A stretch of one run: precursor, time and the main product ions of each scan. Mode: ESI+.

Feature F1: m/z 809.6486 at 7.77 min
87.046/8, 108.084/11, 115.075/9,
117.091/18, 141.054/8, 165.095/13,
166.130/15, 175.137/18, 179.119/10,
184.073/187, 185.074/9, 188.134/9,
246.194/9, 265.120/9, 283.265/34,
284.264/12, 302.061/10, 311.293/20,
312.291/8, 357.894/8, 553.406/22,
583.395/11, 662.668/8, 699.956/8,
789.620/8, 793.409/10, 806.530/11,
809.647/999

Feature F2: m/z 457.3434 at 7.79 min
121.099/78, 128.053/27, 131.084/36,
146.095/56, 151.077/60, 176.056/27,
187.039/154, 189.010/80, 229.111/71,
269.065/85, 271.326/94, 285.242/74,
289.150/196, 297.211/40, 309.268/38,
437.420/56, 451.288/54, 454.346/78,
455.282/67, 455.332/58, 455.440/40,
457.337/999

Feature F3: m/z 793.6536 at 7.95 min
117.090/13, 233.175/6, 283.263/16,
284.269/16, 285.270/10, 311.295/27,
312.295/37, 313.303/5, 509.385/6,
793.653/999

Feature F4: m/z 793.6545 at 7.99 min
283.268/19, 284.264/8, 285.271/9,
311.296/41, 312.297/19, 313.301/11,
793.653/999

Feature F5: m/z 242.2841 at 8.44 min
97.101/123, 109.062/96, 242.282/999

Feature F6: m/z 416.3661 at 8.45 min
123.080/48, 150.067/95, 151.075/999,
152.079/162, 176.085/38, 177.089/75,
189.094/40, 191.107/121, 205.122/38,
416.362/808

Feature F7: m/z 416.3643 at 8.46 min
95.086/76, 107.053/34, 123.082/67,
135.083/49, 150.067/76, 151.076/903,
152.083/73, 153.057/29, 165.095/30,
191.109/132, 205.125/91, 228.053/30,
416.366/999

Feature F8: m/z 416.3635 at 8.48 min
89.062/33, 119.082/44, 121.061/34,
123.081/74, 124.090/37, 135.084/61,
150.069/74, 151.038/44, 151.075/943,
152.078/107, 159.114/34, 161.086/37,
164.084/40, 173.095/44, 177.089/63,
177.163/45, 189.090/110, 191.109/296,
205.123/217, 236.240/40, 416.366/999

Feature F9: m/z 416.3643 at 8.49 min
83.086/47, 109.063/46, 119.085/41,
123.086/57, 149.097/46, 150.072/73,
151.074/886, 152.088/120, 153.057/31,
159.109/43, 163.079/57, 163.113/98,
164.075/50, 176.087/76, 177.092/245,
178.096/56, 189.098/41, 191.107/81,
205.126/134, 206.132/84, 355.285/31,
373.317/63, 414.384/38, 416.363/999

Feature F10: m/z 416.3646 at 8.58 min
119.086/19, 122.072/25, 123.082/45,
138.070/20, 150.067/110, 151.075/551,
152.079/40, 164.080/21, 177.090/76,
191.107/123, 192.110/21, 205.121/49,
416.365/999

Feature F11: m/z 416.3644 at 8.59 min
122.074/35, 123.080/38, 135.079/32,
149.095/23, 150.068/103, 151.075/657,
152.081/89, 153.084/24, 164.085/23,
177.092/64, 191.106/80, 205.121/51,
416.364/999

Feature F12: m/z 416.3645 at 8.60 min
95.085/21, 122.071/36, 123.078/30,
150.068/83, 151.075/640, 152.081/72,
165.091/20, 177.090/85, 191.106/110,
192.111/22, 205.122/35, 416.366/999

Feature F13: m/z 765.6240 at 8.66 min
87.043/17, 108.089/6, 115.075/7,
117.090/27, 175.131/15, 181.061/6,
184.075/13, 186.123/7, 197.012/5,
283.261/21, 284.270/5, 311.288/6,
312.280/6, 312.297/7, 419.493/5,
482.348/7, 750.771/6, 762.621/6,
762.676/6, 763.617/13, 765.621/999

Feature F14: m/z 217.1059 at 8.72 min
108.086/153, 198.185/93, 217.106/999

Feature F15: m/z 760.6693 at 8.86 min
175.134/39, 283.263/874, 284.267/228,
311.296/999, 312.297/170, 760.666/253

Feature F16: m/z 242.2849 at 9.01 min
200.116/163, 242.283/999

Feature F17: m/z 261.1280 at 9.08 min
137.096/104, 216.142/55, 261.129/999

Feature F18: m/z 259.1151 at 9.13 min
143.064/72, 230.246/30, 257.097/99,
257.265/74, 259.113/999

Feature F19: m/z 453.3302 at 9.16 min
99.082/94, 109.100/71, 130.078/81,
140.075/96, 144.063/89, 187.035/842,
188.959/35, 189.039/101, 201.175/61,
259.117/74, 288.984/41, 333.148/63,
393.212/74, 433.318/63, 450.498/71,
451.227/86, 451.309/137, 451.435/71,
453.335/999

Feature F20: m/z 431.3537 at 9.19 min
81.072/40, 85.103/96, 97.102/36,
98.985/779, 137.100/40, 137.132/41,
151.074/111, 161.058/66, 165.088/102,
167.071/599, 175.074/83, 178.059/41,
189.095/58, 193.084/107, 193.130/38,
207.098/52, 207.213/49, 209.116/67,
221.114/50, 235.140/59, 386.352/41,
413.339/93, 414.346/54, 429.284/194,
429.370/92, 429.523/47, 429.787/44,
431.355/999

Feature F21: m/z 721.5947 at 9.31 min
164.144/10, 168.122/10, 184.070/10,
206.169/8, 235.268/8, 255.237/9,
274.720/10, 283.267/11, 284.268/10,
307.309/7, 311.293/22, 312.293/31,
439.208/36, 446.319/8, 465.254/10,
467.375/9, 489.148/11, 496.279/10,
551.326/11, 663.458/20, 664.456/12,
706.716/9, 715.284/8, 719.493/11,
719.573/8, 719.697/8, 719.784/10,
721.595/999

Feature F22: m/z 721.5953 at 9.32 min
125.043/11, 143.105/10, 184.070/38,
185.074/10, 202.096/10, 219.210/12,
283.267/21, 285.270/8, 292.310/12,
299.275/12, 311.292/12, 312.297/10,
313.307/10, 327.087/15, 340.016/13,
440.201/10, 495.261/16, 496.269/12,
542.500/12, 546.237/8, 663.443/25,
664.456/13, 688.539/10, 714.391/9,
718.582/11, 719.473/23, 719.529/9,
721.595/999

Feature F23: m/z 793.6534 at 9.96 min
311.298/29, 312.293/11, 509.384/5,
790.690/5, 791.534/5, 793.652/999

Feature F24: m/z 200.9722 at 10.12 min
84.082/46, 112.075/76, 113.939/74,
114.967/37, 115.966/106, 120.078/74,
131.953/60, 138.961/53, 142.955/62,
155.972/333, 156.979/231, 158.955/58,
162.089/72, 176.899/32, 177.957/375,
178.953/72, 178.992/104, 179.960/74,
181.000/53, 182.966/60, 193.008/65,
200.973/999

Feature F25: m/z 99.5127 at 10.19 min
74.938/101, 87.002/101, 88.001/53,
89.003/213, 97.009/999, 97.997/93

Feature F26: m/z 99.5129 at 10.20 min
74.940/186, 78.000/133, 87.005/275,
88.005/369, 90.946/72, 92.947/80,
93.003/92, 96.010/372, 97.011/999

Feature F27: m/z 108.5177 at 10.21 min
79.939/153, 87.005/428, 90.955/214,
94.012/382, 95.015/148, 96.015/306,
97.011/250, 98.016/229, 105.017/250,
106.016/999, 107.008/311

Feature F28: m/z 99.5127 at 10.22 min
77.998/89, 79.001/83, 84.000/93,
84.945/68, 87.005/492, 87.073/49,
88.003/301, 89.004/81, 90.947/49,
92.949/74, 96.009/999, 97.011/598,
98.007/70

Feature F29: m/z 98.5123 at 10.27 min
84.001/74, 84.024/82, 86.007/145,
86.972/86, 87.005/621, 88.004/55,
88.025/84, 95.009/31, 95.033/106,
96.009/999, 97.009/100

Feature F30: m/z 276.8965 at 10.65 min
124.009/72, 167.966/81, 168.930/134,
169.946/98, 177.865/88, 178.890/81,
178.961/76, 183.910/148, 185.887/84,
186.938/86, 195.908/108, 196.882/74,
201.923/227, 203.939/418, 204.948/201,
205.946/74, 211.924/117, 213.887/153,
213.923/999, 226.892/182, 231.933/91,
236.935/175, 237.878/86, 252.879/299,
252.917/110, 253.881/127, 266.908/103,
272.899/93

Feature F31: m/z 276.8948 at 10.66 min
81.074/160, 105.034/125, 113.870/111,
165.901/102, 167.916/111, 168.926/195,
169.931/443, 177.889/149, 180.889/236,
183.909/210, 185.936/125, 186.931/172,
189.879/122, 195.907/192, 201.924/213,
203.938/242, 204.946/172, 213.923/891,
215.900/294, 217.938/111, 226.892/157,
231.859/137, 231.935/999, 252.871/122,
252.921/108, 253.878/181, 254.848/108,
254.946/373

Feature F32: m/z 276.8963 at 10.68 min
119.084/178, 129.879/149, 149.908/285,
161.921/157, 163.890/215, 165.913/153,
167.929/173, 168.927/252, 169.933/570,
179.063/198, 183.909/392, 185.936/202,
186.940/347, 197.887/165, 199.926/182,
201.922/615, 204.945/215, 213.925/917,
219.930/190, 226.892/376, 231.933/999,
234.963/161, 236.935/264, 249.936/157,
253.878/293, 254.944/413, 266.901/202,
275.119/149

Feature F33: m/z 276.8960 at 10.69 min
161.960/133, 163.882/133, 167.941/133,
169.933/414, 180.887/216, 183.910/179,
186.933/137, 201.923/171, 203.936/414,
204.942/346, 213.919/999, 214.897/133,
214.918/133, 214.944/171, 215.900/152,
216.896/179, 226.893/361, 229.940/285,
231.933/494, 234.948/152, 236.199/133,
236.936/190, 248.879/152, 253.879/395,
254.930/133, 268.274/137, 270.138/137,
276.896/232

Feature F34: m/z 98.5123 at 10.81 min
87.005/634, 90.946/55, 95.013/67,
96.010/999, 96.077/96

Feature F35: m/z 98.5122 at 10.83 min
74.951/87, 82.998/157, 87.005/999,
87.038/120, 90.948/153, 94.998/102,
95.013/160, 96.010/547

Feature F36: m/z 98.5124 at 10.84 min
86.007/91, 87.004/875, 88.955/66,
95.013/106, 96.009/999

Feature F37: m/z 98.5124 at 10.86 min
74.954/50, 86.007/85, 87.005/469,
96.010/999, 96.120/41

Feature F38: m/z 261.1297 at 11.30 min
110.061/132, 129.069/121, 162.907/114,
194.957/118, 204.947/93, 214.929/100,
231.902/185, 251.908/121, 253.145/132,
261.131/999

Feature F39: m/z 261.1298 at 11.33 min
113.964/195, 134.927/75, 144.916/107,
156.075/116, 191.952/79, 225.095/101,
231.905/138, 259.114/75, 261.130/999

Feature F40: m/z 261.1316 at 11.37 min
84.022/104, 109.102/81, 245.100/124,
259.111/94, 259.249/81, 261.133/999

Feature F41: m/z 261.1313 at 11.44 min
80.947/111, 109.100/101, 129.055/101,
130.079/70, 241.198/143, 261.132/999

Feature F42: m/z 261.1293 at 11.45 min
234.108/157, 236.876/49, 237.896/75,
241.194/82, 244.165/79, 261.130/999

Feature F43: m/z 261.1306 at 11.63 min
207.170/68, 231.895/48, 238.881/33,
242.144/89, 254.893/62, 259.121/158,
261.131/999

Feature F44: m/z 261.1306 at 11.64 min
105.064/143, 131.081/189, 162.066/129,
213.150/55, 226.888/134, 254.894/157,
259.111/147, 261.133/999

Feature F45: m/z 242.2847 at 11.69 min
85.103/126, 200.156/49, 200.206/43,
242.286/999

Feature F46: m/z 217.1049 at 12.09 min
216.093/329, 216.147/107, 216.174/149,
217.072/179, 217.103/999

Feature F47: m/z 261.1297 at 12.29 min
172.096/131, 232.130/52, 245.144/131,
249.909/164, 261.132/999

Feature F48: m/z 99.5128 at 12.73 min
74.938/33, 79.001/144, 87.005/453,
96.011/711, 97.010/999

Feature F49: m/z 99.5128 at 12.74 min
74.937/73, 87.006/502, 88.005/99,
90.948/87, 96.010/895, 97.010/999,
98.012/167

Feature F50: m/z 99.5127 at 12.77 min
87.004/158, 87.073/35, 88.004/144,
88.068/32, 89.003/33, 96.009/314,
97.009/999, 98.008/76

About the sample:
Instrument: maXis
Study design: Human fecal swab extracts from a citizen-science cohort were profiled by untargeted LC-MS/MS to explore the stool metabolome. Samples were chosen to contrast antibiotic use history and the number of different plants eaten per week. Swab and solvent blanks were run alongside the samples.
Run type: blank
Dataset: AMG 500 09202016
